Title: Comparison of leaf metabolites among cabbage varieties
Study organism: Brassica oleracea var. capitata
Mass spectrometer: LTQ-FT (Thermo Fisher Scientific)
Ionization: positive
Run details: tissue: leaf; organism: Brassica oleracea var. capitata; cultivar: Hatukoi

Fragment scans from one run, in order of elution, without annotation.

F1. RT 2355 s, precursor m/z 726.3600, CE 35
INTENSE [>33%]: 469.195 613.524 | MODERATE [8-33%]: 319.290 333.167 470.102 526.705 614.436 627.394 707.489 708.654 | FAINT [<8%]: 318.273 331.328 370.359 459.209 488.272 595.483 596.363 628.460 631.672 638.543 688.914

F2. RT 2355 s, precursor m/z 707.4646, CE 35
INTENSE [>33%]: 595.453 | FAINT [<8%]: 613.600

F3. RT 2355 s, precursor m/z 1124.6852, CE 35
INTENSE [>33%]: 1065.629 1066.661 | MODERATE [8-33%]: 1105.796 1106.653 | FAINT [<8%]: 994.620 995.604

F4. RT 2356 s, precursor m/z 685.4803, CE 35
INTENSE [>33%]: 573.328 | MODERATE [8-33%]: 317.307 391.371 404.908 428.954 529.619 586.818 587.509 616.981 638.718 641.088 667.402 669.598 | FAINT [<8%]: 336.161 449.261 465.422 476.307 514.446 516.271 549.669 628.306 643.625

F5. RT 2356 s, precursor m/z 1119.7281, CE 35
INTENSE [>33%]: 590.632 1031.747 1091.756 1093.032 | MODERATE [8-33%]: 424.168 630.864 722.166 782.547 931.801 1005.231 1008.656 1013.768 1087.376

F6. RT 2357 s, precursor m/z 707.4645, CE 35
INTENSE [>33%]: 595.515 | FAINT [<8%]: 613.605

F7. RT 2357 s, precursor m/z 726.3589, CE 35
INTENSE [>33%]: 319.274 470.330 613.598 627.659 | MODERATE [8-33%]: 302.173 317.263 333.261 334.156 431.279 455.183 468.199 469.328 483.218 487.281 488.439 501.564 551.490 563.987 610.563 620.460 632.212 643.461 655.520 685.445 707.350 708.446 709.187 | FAINT [<8%]: 276.763

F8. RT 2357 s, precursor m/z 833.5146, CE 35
INTENSE [>33%]: 809.563 | MODERATE [8-33%]: 437.387 551.459 555.094 573.516 596.009 638.345 702.518 752.141 760.053 801.184 808.566 810.442 811.404 815.408 | FAINT [<8%]: 326.234 424.979 496.371 574.537 618.648 668.678 688.036 694.914 703.687 705.036 749.919 773.087 793.718

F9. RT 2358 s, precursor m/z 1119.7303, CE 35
INTENSE [>33%]: 563.335 811.740 825.631 964.016 1091.551 | MODERATE [8-33%]: 499.269 733.336 1008.538 1101.472

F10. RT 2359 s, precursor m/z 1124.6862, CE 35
INTENSE [>33%]: 1065.659 1066.660 | MODERATE [8-33%]: 1105.632 1106.636 | FAINT [<8%]: 994.623 995.597 1095.629 1096.704

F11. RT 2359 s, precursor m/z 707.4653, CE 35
INTENSE [>33%]: 595.451 | FAINT [<8%]: 613.573

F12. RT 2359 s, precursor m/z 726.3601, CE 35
INTENSE [>33%]: 613.443 628.360 | MODERATE [8-33%]: 289.117 317.190 319.343 333.935 336.654 365.183 432.438 463.262 467.161 468.470 469.236 470.413 487.289 548.177 552.334 569.431 578.499 614.407 627.181 631.822 632.500 645.451 685.442 690.739 708.107 709.154

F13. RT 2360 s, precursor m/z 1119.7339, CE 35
INTENSE [>33%]: 606.191 629.504 719.607 770.728 776.547 807.395 949.607 985.494 990.603 1047.729 1061.847 1089.714 1091.469

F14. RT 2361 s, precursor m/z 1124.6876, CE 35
INTENSE [>33%]: 1065.630 1066.606 | MODERATE [8-33%]: 1105.647 1106.629 | FAINT [<8%]: 994.612 995.620 1038.599

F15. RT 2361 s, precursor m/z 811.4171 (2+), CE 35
INTENSE [>33%]: 680.123 736.627 | MODERATE [8-33%]: 666.125 681.024 722.660 737.395 788.199 1164.557 1165.629 | FAINT [<8%]: 793.620 801.819 1065.484 1066.543 1221.597 1222.578

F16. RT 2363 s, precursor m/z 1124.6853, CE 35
INTENSE [>33%]: 1065.604 1066.634 | MODERATE [8-33%]: 1105.652 1106.628 | FAINT [<8%]: 994.523 995.608

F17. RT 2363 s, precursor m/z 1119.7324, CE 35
INTENSE [>33%]: 665.354 720.781 736.465 749.179 837.277 910.955 1008.767 1091.356 1093.098 1102.424 | MODERATE [8-33%]: 649.250 795.722 929.001

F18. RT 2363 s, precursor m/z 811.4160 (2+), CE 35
INTENSE [>33%]: 680.091 736.635 | MODERATE [8-33%]: 666.079 681.048 723.041 737.487 788.137 793.644 1164.548 1165.522 | FAINT [<8%]: 789.047 801.619 1065.531 1066.512 1221.617 1222.645

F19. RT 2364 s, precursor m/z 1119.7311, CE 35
INTENSE [>33%]: 617.414 664.306 683.799 735.797 802.545 834.122 890.370 920.418 948.709 1076.693 1093.142 1102.789 | MODERATE [8-33%]: 681.345 892.380 1013.864 1063.594 1101.617

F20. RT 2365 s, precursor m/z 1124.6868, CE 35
INTENSE [>33%]: 1065.644 1066.614 | MODERATE [8-33%]: 1105.648 1106.614 | FAINT [<8%]: 994.606 995.642

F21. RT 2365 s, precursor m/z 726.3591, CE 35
INTENSE [>33%]: 469.275 613.534 | MODERATE [8-33%]: 253.304 319.123 320.219 333.219 380.142 424.217 446.136 470.048 475.549 486.694 487.489 564.308 596.813 599.341 609.424 614.186 627.556 628.646 631.772 645.586 662.525 676.925 680.434 707.431 708.597 | FAINT [<8%]: 346.988

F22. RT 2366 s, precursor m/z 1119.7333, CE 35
INTENSE [>33%]: 561.724 633.476 654.738 723.204 829.976 895.440 900.437 991.157 1024.740 1073.695 1076.740 1083.453 1091.980 | MODERATE [8-33%]: 388.239 681.396 722.115 845.140

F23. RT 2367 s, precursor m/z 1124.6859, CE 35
INTENSE [>33%]: 1065.618 1066.610 | MODERATE [8-33%]: 1105.652 1106.612 | FAINT [<8%]: 994.590 995.704 1038.677 1096.745

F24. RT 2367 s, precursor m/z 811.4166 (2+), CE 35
INTENSE [>33%]: 736.603 | MODERATE [8-33%]: 666.125 679.806 680.487 722.666 737.438 787.845 788.557 1065.506 1164.559 1165.581 | FAINT [<8%]: 728.157 793.129 794.023 801.816 994.359 1066.514 1221.561 1222.537

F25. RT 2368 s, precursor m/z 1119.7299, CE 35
INTENSE [>33%]: 586.191 663.124 847.515 888.537 920.574 1005.474 1006.684 1013.524 1076.366 1092.585 | MODERATE [8-33%]: 657.638 796.565 813.539 900.929 1101.607

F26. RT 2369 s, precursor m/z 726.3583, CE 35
INTENSE [>33%]: 319.192 613.364 627.297 | MODERATE [8-33%]: 320.295 333.054 369.324 383.290 469.202 473.164 482.320 487.336 596.363 611.442 614.448 621.681 628.647 676.400 679.860 707.557 708.542 | FAINT [<8%]: 334.369 373.275 413.505 470.294 491.454 501.279 509.330 610.423

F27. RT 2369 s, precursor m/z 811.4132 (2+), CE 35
INTENSE [>33%]: 680.122 736.649 | MODERATE [8-33%]: 666.204 681.008 722.671 737.481 788.185 1164.545 1165.610 | FAINT [<8%]: 727.840 788.896 793.091 793.921 801.818 994.499 1065.463 1221.645 1222.618

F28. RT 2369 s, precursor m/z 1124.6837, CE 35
INTENSE [>33%]: 1065.717 1066.637 | MODERATE [8-33%]: 1105.678 1106.650 | FAINT [<8%]: 994.593 995.655 1037.616 1095.593

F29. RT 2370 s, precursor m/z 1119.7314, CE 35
INTENSE [>33%]: 575.805 602.580 768.633 775.803 895.433 896.636 990.537 1060.935 1101.302 | MODERATE [8-33%]: 652.617 739.020 781.598 963.402 987.775 1008.394 1032.190 1091.474

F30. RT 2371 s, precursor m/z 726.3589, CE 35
INTENSE [>33%]: 613.589 | MODERATE [8-33%]: 260.037 318.931 334.035 445.035 469.428 487.341 488.193 610.048 612.482 614.549 625.220 627.399 628.232 | FAINT [<8%]: 317.306 336.900 390.325 443.216 503.571 529.545 596.443 707.716 708.811

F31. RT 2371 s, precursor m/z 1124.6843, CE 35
INTENSE [>33%]: 1065.652 1066.649 | MODERATE [8-33%]: 1105.616 1106.703 | FAINT [<8%]: 994.552 995.632 1095.697

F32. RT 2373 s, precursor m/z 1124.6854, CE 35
INTENSE [>33%]: 1065.648 1066.646 | MODERATE [8-33%]: 1105.700 1106.630 | FAINT [<8%]: 994.543 995.631

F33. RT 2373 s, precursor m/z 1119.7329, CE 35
INTENSE [>33%]: 485.594 795.505 862.897 896.549 939.641 1013.394 1075.769 | MODERATE [8-33%]: 335.410 457.401 486.733 555.357 574.109 682.115 749.870 763.933 779.369 944.426 980.308 1008.604 1090.811

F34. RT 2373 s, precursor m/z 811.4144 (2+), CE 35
INTENSE [>33%]: 736.642 | MODERATE [8-33%]: 666.138 679.776 680.514 722.749 737.437 787.834 788.442 1164.582 1165.539 | FAINT [<8%]: 793.174 794.084 801.669 1065.555 1066.556 1221.624 1222.589

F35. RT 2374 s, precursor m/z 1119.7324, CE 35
INTENSE [>33%]: 682.404 904.839 963.147 1065.233 1083.338 1091.802 1093.023 | MODERATE [8-33%]: 547.122 721.790 782.557 1075.803 1101.685

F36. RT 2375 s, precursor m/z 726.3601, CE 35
INTENSE [>33%]: 613.610 | MODERATE [8-33%]: 317.334 319.345 331.119 371.227 413.212 431.252 445.189 464.558 468.428 469.071 470.312 518.744 524.425 612.660 614.642 626.956 627.611 628.676 631.344 707.144 708.399 | FAINT [<8%]: 447.038 487.335 522.198 654.605 667.850 681.619

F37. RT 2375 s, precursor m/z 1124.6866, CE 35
INTENSE [>33%]: 1065.648 1066.616 | MODERATE [8-33%]: 1105.631 1106.628 | FAINT [<8%]: 994.652 995.697

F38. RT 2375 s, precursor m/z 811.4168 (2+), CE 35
INTENSE [>33%]: 736.626 | MODERATE [8-33%]: 666.107 679.821 680.483 722.630 737.422 788.134 1164.519 1165.576 | FAINT [<8%]: 727.683 788.951 793.614 801.664 1065.500 1066.494 1221.587 1222.654

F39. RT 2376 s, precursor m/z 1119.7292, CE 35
INTENSE [>33%]: 866.278 939.476 962.427 1054.740 | MODERATE [8-33%]: 766.839 863.234 957.874 1055.470 1075.727 1091.736 1100.993

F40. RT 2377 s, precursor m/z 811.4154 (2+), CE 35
INTENSE [>33%]: 680.544 736.629 | MODERATE [8-33%]: 666.162 679.844 722.711 737.559 788.110 793.235 1065.496 1164.547 1165.590 | FAINT [<8%]: 666.937 727.787 788.832 794.233 801.691 1066.498 1166.645 1221.660 1222.608

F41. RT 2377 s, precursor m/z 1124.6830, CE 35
INTENSE [>33%]: 1065.708 1066.639 | MODERATE [8-33%]: 1105.628 1106.601 | FAINT [<8%]: 994.574 995.671 1096.701

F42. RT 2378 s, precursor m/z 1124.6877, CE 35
INTENSE [>33%]: 1065.681 1066.678 | MODERATE [8-33%]: 1105.681 1106.673 | FAINT [<8%]: 994.549 995.612

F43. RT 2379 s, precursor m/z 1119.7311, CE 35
INTENSE [>33%]: 829.929 1087.062 | MODERATE [8-33%]: 505.929 813.708 1005.727 1008.602 1075.553 1091.804 1101.659 1103.071 | FAINT [<8%]: 451.388 894.187

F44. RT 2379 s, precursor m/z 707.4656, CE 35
INTENSE [>33%]: 595.536 | FAINT [<8%]: 613.410

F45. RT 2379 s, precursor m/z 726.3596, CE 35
INTENSE [>33%]: 319.329 333.200 613.445 614.601 627.604 | MODERATE [8-33%]: 332.240 371.256 407.154 432.163 451.129 455.318 468.316 469.383 471.170 488.230 493.276 514.223 536.386 558.487 575.593 577.441 581.646 584.876 596.471 598.945 628.520 629.561 632.743

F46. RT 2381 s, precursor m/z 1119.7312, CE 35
INTENSE [>33%]: 707.716 962.938 1101.539 | MODERATE [8-33%]: 388.419 858.543 879.383 892.286 1000.255 1086.972 1091.129

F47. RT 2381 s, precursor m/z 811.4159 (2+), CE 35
INTENSE [>33%]: 680.110 736.293 737.018 | MODERATE [8-33%]: 665.806 666.548 680.894 722.333 723.051 727.733 788.149 793.683 1065.497 1164.551 1165.561 1221.570 1222.613 | FAINT [<8%]: 456.206 728.544 789.112 792.828 801.800 994.500 1066.492 1166.489

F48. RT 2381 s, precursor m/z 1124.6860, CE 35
INTENSE [>33%]: 1065.641 1066.613 | MODERATE [8-33%]: 1105.794 1106.682 | FAINT [<8%]: 994.591 995.591

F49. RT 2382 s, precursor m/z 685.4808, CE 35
INTENSE [>33%]: 573.426 | MODERATE [8-33%]: 445.897 475.313 502.538 641.308 653.350 | FAINT [<8%]: 313.847 359.235 362.236 476.457 513.590 521.313 587.083 667.415

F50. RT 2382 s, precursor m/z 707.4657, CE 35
INTENSE [>33%]: 595.570 | FAINT [<8%]: 594.964 613.559

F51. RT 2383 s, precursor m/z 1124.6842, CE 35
INTENSE [>33%]: 1065.640 1066.619 | MODERATE [8-33%]: 1105.779 1106.772 | FAINT [<8%]: 994.579 995.581
